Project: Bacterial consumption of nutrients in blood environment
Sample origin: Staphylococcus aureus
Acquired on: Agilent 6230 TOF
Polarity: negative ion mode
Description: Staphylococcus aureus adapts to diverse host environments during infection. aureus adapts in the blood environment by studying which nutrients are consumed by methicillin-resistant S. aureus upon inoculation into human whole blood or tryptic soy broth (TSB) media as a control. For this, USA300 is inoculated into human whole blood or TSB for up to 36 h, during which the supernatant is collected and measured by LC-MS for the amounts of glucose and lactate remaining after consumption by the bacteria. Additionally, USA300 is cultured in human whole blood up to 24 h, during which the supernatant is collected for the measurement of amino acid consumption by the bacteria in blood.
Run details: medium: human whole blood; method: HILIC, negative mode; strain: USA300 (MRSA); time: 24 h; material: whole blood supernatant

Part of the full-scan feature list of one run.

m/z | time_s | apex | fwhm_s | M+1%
111.866 | 951 | 1.2e4 | 14 | -
258.920 | 951 | 9.3e3 | 36 | -
376.905 | 951 | 8.4e3 | 36 | -
294.895 | 951 | 6.7e3 | 14 | -
362.887 | 952 | 1.2e4 | 13 | -
290.998 | 953 | 6.1e3 | 17 | -
190.936 | 953 | 6.0e3 | 11 | -
290.936 | 954 | 9.3e3 | 5 | -
250.962 | 955 | 1.1e4 | 84 | -
438.875 | 955 | 7.9e3 | 62 | -
116.927 | 955 | 6.0e3 | 61 | -
196.950 | 956 | 1.1e4 | 9 | -
470.868 | 956 | 6.7e3 | 17 | -
486.871 | 957 | 7.0e3 | 9 | -
444.879 | 957 | 7.0e3 | 11 | -
460.868 | 958 | 6.7e3 | 67 | -
281.940 | 959 | 1.0e4 | 36 | -
289.941 | 959 | 7.8e3 | 33 | -
127.988 | 959 | 7.3e3 | 15 | -
444.887 | 961 | 7.3e3 | 18 | -
514.843 | 961 | 6.3e3 | 22 | -
252.934 | 961 | 6.0e3 | 18 | -
486.861 | 962 | 6.1e3 | 7 | -
209.958 | 963 | 1.9e4 | 13 | -
262.925 | 963 | 9.2e3 | 77 | -
474.872 | 963 | 7.2e3 | 32 | -
446.864 | 963 | 6.5e3 | 11 | -
113.608 | 964 | 7.5e3 | 10 | -
217.019 | 964 | 7.1e3 | 59 | -
424.889 | 965 | 7.0e3 | 42 | -
436.877 | 965 | 6.7e3 | 8 | -
290.937 | 966 | 1.0e4 | 27 | -
234.919 | 967 | 7.6e3 | 11 | -
318.926 | 967 | 6.9e3 | 36 | -
236.947 | 967 | 6.6e3 | 14 | -
252.939 | 967 | 6.6e3 | 48 | -
452.863 | 968 | 7.9e3 | 22 | -
338.902 | 969 | 7.1e3 | 44 | -
550.857 | 970 | 8.1e3 | 33 | -
291.001 | 970 | 6.1e3 | 19 | -
538.826 | 970 | 6.0e3 | 32 | -
360.889 | 970 | 5.9e3 | 13 | -
196.951 | 971 | 1.3e4 | 15 | -
240.932 | 971 | 1.0e4 | 39 | -
198.964 | 971 | 9.4e3 | 131 | -
258.919 | 971 | 9.1e3 | 17 | -
155.006 | 972 | 3.1e4 | 58 | -
111.863 | 972 | 1.2e4 | 15 | -
98.965 | 972 | 1.0e4 | 120 | -
362.934 | 972 | 9.4e3 | 11 | -
506.862 | 972 | 7.2e3 | 12 | -
175.966 | 972 | 6.8e3 | 25 | -
446.866 | 972 | 6.4e3 | 12 | -
212.958 | 973 | 1.3e4 | 25 | -
438.879 | 973 | 9.6e3 | 25 | -
484.868 | 973 | 7.1e3 | 49 | -
360.895 | 973 | 6.9e3 | 10 | -
175.963 | 973 | 6.7e3 | 8 | -
456.872 | 973 | 6.6e3 | 16 | -
462.853 | 973 | 6.6e3 | 17 | -
289.941 | 974 | 8.7e3 | 16 | -
484.877 | 975 | 7.7e3 | 17 | -
422.859 | 975 | 6.6e3 | 9 | -
290.932 | 976 | 1.0e4 | 9 | -
582.842 | 976 | 6.2e3 | 14 | -
524.832 | 976 | 6.0e3 | 7 | -
221.956 | 977 | 8.1e3 | 48 | -
206.960 | 977 | 7.2e3 | 60 | -
544.831 | 977 | 6.4e3 | 31 | -
205.960 | 978 | 7.5e3 | 28 | -
470.868 | 978 | 7.1e3 | 16 | -
236.945 | 979 | 8.0e3 | 14 | -
216.936 | 980 | 1.3e4 | 159 | -
1021.612 | 981 | 1.3e4 | 7 | -
656.869 | 981 | 6.8e3 | 9 | -
532.831 | 981 | 6.6e3 | 44 | -
448.859 | 981 | 6.3e3 | 70 | -
190.933 | 982 | 7.6e3 | 30 | -
195.935 | 982 | 6.3e3 | 15 | -
211.957 | 983 | 1.0e4 | 23 | -
444.879 | 983 | 6.9e3 | 14 | -
175.963 | 983 | 6.8e3 | 8 | -
422.866 | 983 | 6.1e3 | 10 | -
490.874 | 984 | 8.7e3 | 10 | -
514.839 | 984 | 6.7e3 | 20 | -
436.872 | 984 | 6.6e3 | 56 | -
128.966 | 985 | 1.8e4 | 109 | -
352.917 | 985 | 8.4e3 | 9 | -
335.931 | 985 | 8.4e3 | 8 | -
290.999 | 985 | 7.9e3 | 66 | -
456.881 | 985 | 7.1e3 | 7 | -
312.907 | 986 | 8.2e3 | 66 | -
358.905 | 986 | 6.9e3 | 22 | -
212.953 | 987 | 1.3e4 | 11 | -
582.837 | 987 | 7.2e3 | 30 | -
252.928 | 987 | 6.4e3 | 10 | -
443.900 | 987 | 6.3e3 | 30 | -
530.827 | 987 | 6.2e3 | 43 | 48
111.863 | 988 | 1.2e4 | 14 | -
258.922 | 988 | 8.8e3 | 38 | -
1022.578 | 988 | 8.0e3 | 6 | -
290.932 | 989 | 9.4e3 | 4 | -
252.934 | 989 | 8.1e3 | 61 | -
217.019 | 989 | 6.8e3 | 21 | -
276.922 | 989 | 6.7e3 | 14 | -
160.973 | 990 | 9.6e3 | 149 | -
436.876 | 990 | 8.0e3 | 64 | -
422.859 | 990 | 7.6e3 | 35 | -
196.948 | 991 | 1.4e4 | 23 | -
1037.989 | 991 | 1.0e4 | 13 | -
352.911 | 991 | 7.7e3 | 26 | -
468.866 | 991 | 6.0e3 | 10 | -
212.956 | 992 | 1.3e4 | 16 | -
484.866 | 992 | 7.3e3 | 6 | -
470.867 | 992 | 7.1e3 | 17 | -
528.832 | 992 | 6.3e3 | 25 | -
464.847 | 992 | 6.1e3 | 46 | -
274.948 | 993 | 1.5e4 | 75 | -
476.852 | 993 | 5.9e3 | 68 | -
444.888 | 994 | 9.0e3 | 23 | -
522.832 | 994 | 8.1e3 | 64 | -
466.870 | 994 | 7.6e3 | 56 | -
195.939 | 994 | 7.5e3 | 8 | -
360.896 | 994 | 6.7e3 | 15 | -
276.927 | 994 | 6.0e3 | 9 | -
111.869 | 995 | 1.2e4 | 14 | -
354.915 | 995 | 8.7e3 | 13 | -
205.961 | 995 | 8.5e3 | 185 | -
335.927 | 995 | 6.8e3 | 13 | -
294.898 | 996 | 9.4e3 | 41 | -
490.879 | 996 | 8.5e3 | 11 | -
656.881 | 996 | 7.2e3 | 17 | -
231.956 | 996 | 6.2e3 | 58 | -
524.826 | 997 | 6.5e3 | 37 | -
168.981 | 998 | 9.5e3 | 206 | -
470.873 | 998 | 8.6e3 | 39 | -
128.968 | 999 | 1.7e4 | 33 | -
175.966 | 999 | 6.3e3 | 14 | -
90.138 | 1000 | 1.4e4 | 41 | -
284.937 | 1000 | 8.5e3 | 8 | -
206.962 | 1000 | 7.7e3 | 18 | -
446.871 | 1000 | 7.4e3 | 34 | -
400.898 | 1001 | 7.2e3 | 7 | -
236.947 | 1001 | 7.1e3 | 43 | -
460.862 | 1002 | 6.9e3 | 34 | -
432.872 | 1003 | 6.6e3 | 11 | -
336.924 | 1003 | 6.2e3 | 18 | -
362.884 | 1004 | 1.6e4 | 72 | -
196.945 | 1004 | 1.4e4 | 96 | -
452.857 | 1004 | 8.6e3 | 41 | -
484.869 | 1004 | 6.1e3 | 5 | -
289.942 | 1005 | 9.6e3 | 23 | -
462.849 | 1005 | 7.4e3 | 49 | -
322.919 | 1005 | 7.2e3 | 9 | -
656.869 | 1005 | 6.5e3 | 6 | -
209.969 | 1006 | 1.8e4 | 20 | -
530.830 | 1006 | 6.4e3 | 44 | -
448.863 | 1006 | 6.3e3 | 38 | -
258.918 | 1007 | 1.0e4 | 6 | -
190.931 | 1007 | 7.2e3 | 9 | -
362.882 | 1008 | 1.4e4 | 5 | -
1021.636 | 1008 | 1.1e4 | 6 | -
116.955 | 1008 | 6.3e3 | 14 | -
211.957 | 1009 | 9.8e3 | 17 | -
1037.993 | 1010 | 8.2e3 | 6 | -
335.930 | 1011 | 7.6e3 | 25 | -
522.832 | 1011 | 7.5e3 | 13 | -
534.855 | 1011 | 6.8e3 | 44 | -
656.880 | 1012 | 7.8e3 | 15 | -
456.884 | 1012 | 7.8e3 | 21 | -
358.912 | 1012 | 6.8e3 | 5 | -
438.882 | 1013 | 9.5e3 | 24 | -
452.862 | 1013 | 7.7e3 | 22 | -
362.887 | 1014 | 1.6e4 | 7 | -
258.920 | 1014 | 9.6e3 | 72 | -
322.922 | 1014 | 6.9e3 | 30 | -
500.852 | 1014 | 6.7e3 | 54 | -
190.935 | 1014 | 6.7e3 | 9 | -
484.869 | 1014 | 6.3e3 | 5 | -
217.018 | 1015 | 6.5e3 | 26 | -
177.945 | 1015 | 6.4e3 | 99 | -
474.880 | 1016 | 8.0e3 | 46 | -
505.881 | 1017 | 7.1e3 | 56 | -
460.862 | 1017 | 6.6e3 | 15 | -
473.890 | 1017 | 6.2e3 | 65 | -
352.917 | 1019 | 9.4e3 | 33 | -
460.868 | 1019 | 7.1e3 | 9 | -
498.837 | 1019 | 6.4e3 | 45 | -
284.941 | 1020 | 8.7e3 | 27 | -
222.952 | 1020 | 6.8e3 | 30 | -
360.893 | 1021 | 8.4e3 | 8 | -
250.960 | 1022 | 7.0e3 | 9 | -
524.831 | 1022 | 6.9e3 | 23 | -
211.954 | 1023 | 8.9e3 | 9 | -
470.869 | 1023 | 8.3e3 | 25 | -
362.935 | 1023 | 8.3e3 | 9 | -
486.868 | 1023 | 8.0e3 | 56 | -
466.871 | 1024 | 7.7e3 | 109 | -
217.021 | 1024 | 6.0e3 | 9 | -
1037.993 | 1025 | 8.6e3 | 7 | -
452.855 | 1026 | 7.5e3 | 11 | -
362.884 | 1027 | 1.5e4 | 11 | -
440.874 | 1027 | 8.6e3 | 25 | -
590.805 | 1028 | 6.1e3 | 29 | -
137.006 | 1029 | 6.8e3 | 53 | -
530.832 | 1029 | 6.5e3 | 44 | -
484.873 | 1030 | 7.3e3 | 35 | -
424.887 | 1030 | 7.0e3 | 57 | -
209.933 | 1031 | 2.1e4 | 13 | -
209.969 | 1031 | 1.8e4 | 13 | -
362.887 | 1031 | 1.7e4 | 5 | -
281.940 | 1031 | 1.0e4 | 14 | -
440.879 | 1031 | 8.7e3 | 21 | -
454.861 | 1031 | 8.0e3 | 95 | -
354.915 | 1031 | 7.8e3 | 7 | -
190.931 | 1032 | 7.5e3 | 32 | -
460.870 | 1032 | 6.6e3 | 7 | -
195.936 | 1034 | 9.4e3 | 29 | -
444.885 | 1034 | 8.6e3 | 47 | -
1021.635 | 1035 | 1.2e4 | 10 | -
236.950 | 1036 | 8.1e3 | 12 | -
358.903 | 1036 | 7.3e3 | 14 | -
656.873 | 1036 | 6.0e3 | 8 | -
360.887 | 1037 | 7.2e3 | 13 | -
217.019 | 1037 | 7.2e3 | 25 | -
212.957 | 1038 | 1.4e4 | 23 | -
468.864 | 1038 | 6.4e3 | 55 | -
500.857 | 1038 | 6.0e3 | 22 | -
1022.576 | 1039 | 8.2e3 | 13 | -
464.847 | 1039 | 7.4e3 | 41 | -
434.869 | 1039 | 5.9e3 | 88 | -
128.967 | 1040 | 1.5e4 | 9 | -
116.956 | 1041 | 7.8e3 | 33 | -
360.895 | 1041 | 7.7e3 | 13 | -
294.945 | 1041 | 7.7e3 | 88 | -
137.006 | 1041 | 6.5e3 | 95 | -
90.136 | 1042 | 1.4e4 | 13 | -
308.924 | 1042 | 9.4e3 | 154 | -
422.856 | 1042 | 8.0e3 | 15 | -
450.858 | 1042 | 5.9e3 | 102 | -
196.949 | 1043 | 1.2e4 | 10 | -
454.865 | 1043 | 8.6e3 | 12 | -
354.917 | 1044 | 8.5e3 | 7 | -
476.852 | 1044 | 5.9e3 | 23 | -
175.966 | 1045 | 7.2e3 | 37 | -
290.932 | 1046 | 1.1e4 | 36 | -
335.930 | 1046 | 8.2e3 | 62 | -
336.923 | 1047 | 6.3e3 | 14 | -
468.869 | 1047 | 6.2e3 | 8 | -
306.926 | 1048 | 7.7e3 | 15 | -
63.985 | 1048 | 6.1e3 | 100 | -
209.956 | 1049 | 1.8e4 | 8 | -
318.932 | 1051 | 1.0e4 | 76 | -
289.940 | 1053 | 9.6e3 | 37 | -
374.908 | 1053 | 8.7e3 | 64 | -
318.930 | 1054 | 9.0e3 | 8 | -
212.958 | 1055 | 1.4e4 | 7 | -
190.934 | 1055 | 7.2e3 | 7 | -
420.859 | 1055 | 6.7e3 | 33 | -
212.953 | 1056 | 1.3e4 | 22 | -
440.877 | 1056 | 1.0e4 | 46 | -
460.866 | 1056 | 6.8e3 | 21 | -
420.968 | 1056 | 6.1e3 | 195 | -
1022.561 | 1057 | 9.4e3 | 8 | -
492.845 | 1057 | 5.9e3 | 28 | -
360.886 | 1058 | 8.3e3 | 8 | -
534.862 | 1058 | 7.6e3 | 11 | -
236.949 | 1058 | 7.3e3 | 10 | -
252.928 | 1058 | 6.4e3 | 7 | -
582.846 | 1059 | 8.4e3 | 41 | -
284.945 | 1059 | 8.2e3 | 24 | -
206.961 | 1059 | 6.6e3 | 66 | -
128.970 | 1060 | 1.6e4 | 66 | -
211.951 | 1060 | 9.1e3 | 7 | -
456.884 | 1060 | 8.6e3 | 64 | -
446.872 | 1060 | 7.5e3 | 22 | -
444.889 | 1061 | 8.6e3 | 11 | -
246.939 | 1061 | 6.3e3 | 33 | -
473.892 | 1062 | 6.7e3 | 26 | -
530.830 | 1062 | 6.4e3 | 12 | -
90.134 | 1065 | 1.4e4 | 25 | -
484.872 | 1065 | 7.7e3 | 49 | -
460.862 | 1065 | 7.5e3 | 13 | -
368.900 | 1066 | 1.3e4 | 143 | -
290.935 | 1066 | 1.1e4 | 27 | -
352.917 | 1066 | 9.5e3 | 46 | -
209.952 | 1067 | 1.8e4 | 6 | -
211.957 | 1068 | 9.2e3 | 6 | -
422.858 | 1068 | 7.9e3 | 31 | -
424.884 | 1068 | 7.0e3 | 17 | -
358.903 | 1068 | 6.8e3 | 8 | -
346.908 | 1069 | 1.3e4 | 134 | -
281.942 | 1069 | 1.3e4 | 101 | -
360.894 | 1069 | 8.1e3 | 15 | -
354.917 | 1069 | 8.1e3 | 15 | -
454.862 | 1069 | 7.9e3 | 15 | -
468.865 | 1069 | 6.0e3 | 14 | -
155.005 | 1070 | 2.7e4 | 39 | -
490.879 | 1070 | 1.1e4 | 79 | -
524.834 | 1070 | 5.9e3 | 18 | -
195.938 | 1071 | 8.6e3 | 25 | -
544.831 | 1071 | 6.3e3 | 82 | -
470.873 | 1072 | 9.4e3 | 57 | -
486.871 | 1072 | 8.5e3 | 8 | -
534.867 | 1072 | 8.4e3 | 6 | -
236.946 | 1072 | 8.4e3 | 14 | -
444.890 | 1072 | 8.1e3 | 7 | -
318.933 | 1073 | 9.6e3 | 16 | -
160.973 | 1073 | 9.0e3 | 37 | -
290.999 | 1073 | 8.0e3 | 72 | -
336.923 | 1073 | 6.7e3 | 27 | -
274.949 | 1074 | 1.6e4 | 7 | -
436.873 | 1074 | 7.8e3 | 18 | -
212.956 | 1076 | 1.3e4 | 13 | -
299.935 | 1077 | 6.0e3 | 142 | -
206.959 | 1078 | 7.8e3 | 19 | -
1038.000 | 1079 | 8.1e3 | 11 | -
352.911 | 1079 | 8.0e3 | 9 | -
374.905 | 1080 | 7.3e3 | 12 | -
155.006 | 1081 | 2.5e4 | 73 | -
354.918 | 1082 | 9.3e3 | 9 | -
195.935 | 1082 | 8.7e3 | 7 | -
473.896 | 1083 | 6.1e3 | 6 | -
454.864 | 1084 | 8.7e3 | 28 | -
306.929 | 1084 | 7.5e3 | 25 | -
289.939 | 1085 | 8.3e3 | 5 | -
391.905 | 1085 | 6.1e3 | 220 | -
1022.564 | 1086 | 8.5e3 | 10 | -
175.967 | 1086 | 6.6e3 | 8 | -
312.906 | 1087 | 9.4e3 | 103 | -
422.857 | 1087 | 8.0e3 | 57 | -
436.879 | 1087 | 7.8e3 | 18 | -
460.864 | 1087 | 7.8e3 | 18 | -
198.963 | 1087 | 7.6e3 | 24 | -
257.944 | 1087 | 6.6e3 | 29 | -
111.868 | 1088 | 1.2e4 | 8 | -
211.955 | 1089 | 9.7e3 | 26 | -
486.870 | 1089 | 8.5e3 | 13 | -
358.910 | 1089 | 7.1e3 | 33 | -
424.891 | 1090 | 7.3e3 | 11 | -
443.898 | 1090 | 6.2e3 | 100 | -
1035.833 | 1091 | 1.1e4 | 13 | -
294.899 | 1091 | 1.0e4 | 97 | -
205.963 | 1091 | 7.1e3 | 10 | -
500.852 | 1091 | 6.7e3 | 83 | -
532.840 | 1091 | 6.5e3 | 10 | -
456.882 | 1092 | 8.5e3 | 18 | -
338.902 | 1092 | 6.9e3 | 10 | -
524.826 | 1092 | 6.4e3 | 47 | -
534.861 | 1093 | 7.7e3 | 31 | -
380.894 | 1093 | 6.0e3 | 17 | -
362.934 | 1094 | 9.4e3 | 7 | -
444.884 | 1094 | 9.0e3 | 69 | -
424.884 | 1094 | 6.7e3 | 11 | -
336.917 | 1094 | 6.0e3 | 11 | -
145.048 | 1094 | 6.0e3 | 161 | -
468.864 | 1095 | 6.5e3 | 21 | -
528.837 | 1095 | 6.3e3 | 28 | -
1021.638 | 1096 | 1.2e4 | 14 | -
258.919 | 1096 | 9.5e3 | 19 | -
294.946 | 1096 | 7.6e3 | 15 | -
352.911 | 1097 | 8.6e3 | 7 | -
252.931 | 1097 | 7.0e3 | 8 | -
306.924 | 1098 | 8.1e3 | 13 | -
335.932 | 1098 | 8.1e3 | 13 | -
544.837 | 1098 | 6.5e3 | 20 | -
448.861 | 1098 | 6.1e3 | 19 | -
128.972 | 1099 | 1.4e4 | 18 | -
346.910 | 1099 | 1.2e4 | 33 | -
506.862 | 1099 | 8.3e3 | 13 | -
175.965 | 1099 | 7.8e3 | 19 | -
490.877 | 1100 | 1.0e4 | 20 | -
440.876 | 1100 | 1.0e4 | 19 | -
234.920 | 1100 | 8.2e3 | 15 | -
195.941 | 1100 | 7.7e3 | 11 | -
354.920 | 1101 | 9.0e3 | 14 | -
460.868 | 1101 | 7.5e3 | 6 | -
468.870 | 1101 | 6.8e3 | 18 | -
436.872 | 1101 | 5.9e3 | 8 | -
212.954 | 1102 | 1.4e4 | 29 | -
206.963 | 1102 | 6.6e3 | 9 | -
530.830 | 1104 | 7.8e3 | 41 | -
424.893 | 1104 | 6.8e3 | 12 | -
407.900 | 1104 | 6.5e3 | 92 | -
484.870 | 1105 | 7.5e3 | 33 | -
190.935 | 1105 | 6.6e3 | 26 | -
1038.012 | 1107 | 8.6e3 | 20 | -
454.868 | 1108 | 7.7e3 | 8 | -
532.832 | 1108 | 7.1e3 | 14 | -
195.937 | 1109 | 8.1e3 | 21 | -
289.934 | 1109 | 7.9e3 | 17 | -
294.946 | 1109 | 7.6e3 | 25 | -
462.850 | 1109 | 7.3e3 | 8 | -
568.846 | 1109 | 5.9e3 | 37 | -
128.973 | 1110 | 1.4e4 | 6 | -
258.923 | 1110 | 9.1e3 | 35 | -
322.921 | 1110 | 6.9e3 | 69 | -
460.860 | 1110 | 6.7e3 | 11 | -
1021.632 | 1111 | 1.2e4 | 17 | -
354.923 | 1111 | 9.1e3 | 16 | -
